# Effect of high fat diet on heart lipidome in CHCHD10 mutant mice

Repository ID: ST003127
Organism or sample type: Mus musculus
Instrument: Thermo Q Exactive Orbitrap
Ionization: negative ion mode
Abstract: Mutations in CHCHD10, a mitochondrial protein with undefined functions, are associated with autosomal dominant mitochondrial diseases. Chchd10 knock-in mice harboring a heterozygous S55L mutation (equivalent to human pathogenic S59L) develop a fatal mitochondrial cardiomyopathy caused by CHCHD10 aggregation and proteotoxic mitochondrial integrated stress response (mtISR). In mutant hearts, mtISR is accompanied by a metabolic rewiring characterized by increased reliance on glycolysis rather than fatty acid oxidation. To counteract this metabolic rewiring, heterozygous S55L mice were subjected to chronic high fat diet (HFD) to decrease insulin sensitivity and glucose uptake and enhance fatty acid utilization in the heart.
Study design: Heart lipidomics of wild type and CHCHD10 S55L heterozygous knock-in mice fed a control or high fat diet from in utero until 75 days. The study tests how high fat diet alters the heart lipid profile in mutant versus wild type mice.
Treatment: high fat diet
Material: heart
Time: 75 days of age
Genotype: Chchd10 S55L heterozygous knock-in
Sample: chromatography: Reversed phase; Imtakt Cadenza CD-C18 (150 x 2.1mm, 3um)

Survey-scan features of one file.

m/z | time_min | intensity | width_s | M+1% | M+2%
826.6353 | 21.84 | 1.3e5 | 20 | 51 | -
765.6265 | 21.84 | 5.2e4 | 13 | - | -
640.5899 | 21.86 | 4.5e5 | 10 | 46 | 8
657.5805 | 21.86 | 3.3e5 | 8 | 42 | 12
784.6240 | 21.86 | 1.1e5 | 14 | 51 | -
630.5635 | 21.86 | 1.0e5 | 19 | 46 | 37
701.6062 | 21.88 | 5.8e5 | 10 | 47 | 13
800.6195 | 21.88 | 3.4e5 | 10 | 48 | 13
674.5872 | 21.88 | 1.8e5 | 11 | 49 | 38
709.6109 | 21.88 | 1.7e5 | 10 | - | -
693.6245 | 21.88 | 9.2e4 | 10 | 34 | -
774.6020 | 21.88 | 5.1e4 | 10 | 45 | -
752.6051 | 21.88 | 5.0e4 | 10 | - | -
684.6163 | 21.90 | 5.9e5 | 11 | 45 | 12
850.6349 | 21.90 | 2.3e5 | 8 | 47 | 15
771.6403 | 21.90 | 1.8e5 | 8 | 52 | 13
1048.7596 | 21.90 | 5.5e4 | 8 | 67 | -
984.7447 | 21.92 | 8.0e4 | 8 | 64 | -
720.5772 | 21.94 | 1.8e5 | 8 | 37 | -
704.6218 | 21.94 | 1.7e5 | 8 | 44 | 14
721.6118 | 21.94 | 1.3e5 | 10 | 50 | -
606.5819 | 21.94 | 1.0e5 | 8 | 36 | -
731.4487 | 21.94 | 5.0e4 | 8 | 50 | 71
862.7109 | 21.98 | 4.4e5 | 10 | 27 | 5
746.5935 | 21.98 | 2.1e5 | 8 | 38 | -
879.7012 | 21.98 | 9.4e4 | 10 | - | -
930.6987 | 21.98 | 6.9e4 | 10 | - | -
846.6590 | 22.00 | 3.7e5 | 10 | 57 | 47
924.6769 | 22.00 | 2.3e5 | 8 | 58 | 19
632.5973 | 22.00 | 1.0e5 | 8 | 43 | -
717.7138 | 22.00 | 5.7e4 | 24 | 46 | -
792.5877 | 22.00 | 5.6e4 | 10 | 68 | -
757.4648 | 22.00 | 5.2e4 | 12 | 67 | 94
992.6645 | 22.00 | 4.8e4 | 8 | 56 | -
705.5774 | 22.02 | 1.8e5 | 7 | 39 | -
492.1096 | 22.02 | 9.2e4 | 36 | - | -
941.7017 | 22.02 | 8.7e4 | 12 | 57 | -
751.5703 | 22.02 | 7.0e4 | 7 | 58 | -
496.1031 | 22.02 | 5.0e4 | 24 | - | -
873.7104 | 22.04 | 5.1e5 | 11 | 44 | 13
890.6987 | 22.04 | 1.3e5 | 12 | - | -
1094.7272 | 22.08 | 1.0e5 | 10 | 59 | 24
1077.7361 | 22.08 | 8.6e4 | 11 | - | -
1060.7699 | 22.08 | 6.7e4 | 14 | - | -
1123.7813 | 22.10 | 1.9e5 | 9 | 79 | -
983.7337 | 22.10 | 7.8e4 | 11 | - | -
754.6574 | 22.10 | 7.6e4 | 15 | 51 | -
808.4052 | 22.10 | 5.8e4 | 6 | - | -
655.5624 | 22.12 | 2.5e5 | 7 | - | -
602.8926 | 22.12 | 1.6e5 | 18 | 48 | -
797.3837 | 22.12 | 1.5e5 | 6 | 48 | -
633.8865 | 22.12 | 1.4e5 | 16 | - | -
1149.7972 | 22.12 | 1.1e5 | 15 | 68 | -
848.6788 | 22.12 | 1.0e5 | 7 | - | -
396.1465 | 22.12 | 1.0e5 | 36 | - | -
960.7442 | 22.12 | 6.1e4 | 7 | - | -
786.3852 | 22.12 | 6.1e4 | 8 | - | -
758.3695 | 22.12 | 5.8e4 | 6 | - | -
741.6378 | 22.12 | 5.6e4 | 6 | - | -
570.9020 | 22.12 | 5.2e4 | 14 | 44 | 23
744.6282 | 22.12 | 5.2e4 | 7 | - | -
1028.7705 | 22.14 | 2.2e5 | 9 | 68 | -
1193.7994 | 22.14 | 1.7e5 | 12 | 73 | 27
782.3895 | 22.14 | 1.6e5 | 7 | 51 | 88
601.8965 | 22.14 | 1.1e5 | 13 | - | -
1059.7650 | 22.14 | 9.1e4 | 14 | - | -
600.8968 | 22.14 | 8.8e4 | 12 | - | -
424.1781 | 22.14 | 8.7e4 | 34 | 20 | -
1078.7389 | 22.14 | 5.8e4 | 10 | 43 | -
724.6475 | 22.14 | 5.1e4 | 7 | 44 | -
634.8823 | 22.16 | 3.2e5 | 16 | 46 | 31
1054.7858 | 22.16 | 2.0e5 | 9 | 72 | -
340.2034 | 22.16 | 1.4e5 | 46 | - | -
632.8875 | 22.16 | 1.3e5 | 14 | - | -
781.5097 | 22.16 | 7.6e4 | 9 | - | -
1103.7520 | 22.16 | 7.6e4 | 14 | 81 | -
1120.7427 | 22.16 | 7.6e4 | 14 | 65 | -
736.6491 | 22.16 | 7.1e4 | 5 | 56 | -
1125.7916 | 22.16 | 7.0e4 | 18 | - | -
1215.7799 | 22.16 | 5.8e4 | 8 | - | -
944.7767 | 22.16 | 5.6e4 | 11 | - | -
814.6306 | 22.16 | 5.4e4 | 7 | - | -
771.4803 | 22.18 | 3.6e5 | 8 | 44 | 67
807.4575 | 22.18 | 2.3e5 | 7 | 47 | 83
806.5979 | 22.18 | 2.2e5 | 12 | 67 | 17
791.5390 | 22.18 | 2.1e5 | 9 | - | -
958.7906 | 22.18 | 1.8e5 | 7 | 62 | -
972.8070 | 22.18 | 1.3e5 | 8 | 75 | 34
410.1622 | 22.18 | 1.1e5 | 36 | 27 | -
857.6755 | 22.18 | 1.0e5 | 11 | - | -
745.6318 | 22.18 | 9.3e4 | 13 | 48 | -
744.5904 | 22.18 | 7.2e4 | 8 | - | -
1331.2166 | 22.18 | 7.1e4 | 7 | - | -
846.6793 | 22.18 | 6.5e4 | 8 | - | -
671.5934 | 22.18 | 5.9e4 | 5 | - | -
859.5271 | 22.18 | 5.5e4 | 9 | - | -
1099.7788 | 22.18 | 5.1e4 | 5 | 81 | -
718.6113 | 22.18 | 4.8e4 | 9 | - | -
760.6081 | 22.19 | 4.0e5 | 14 | 48 | 21
715.6206 | 22.19 | 2.8e5 | 9 | 47 | 12
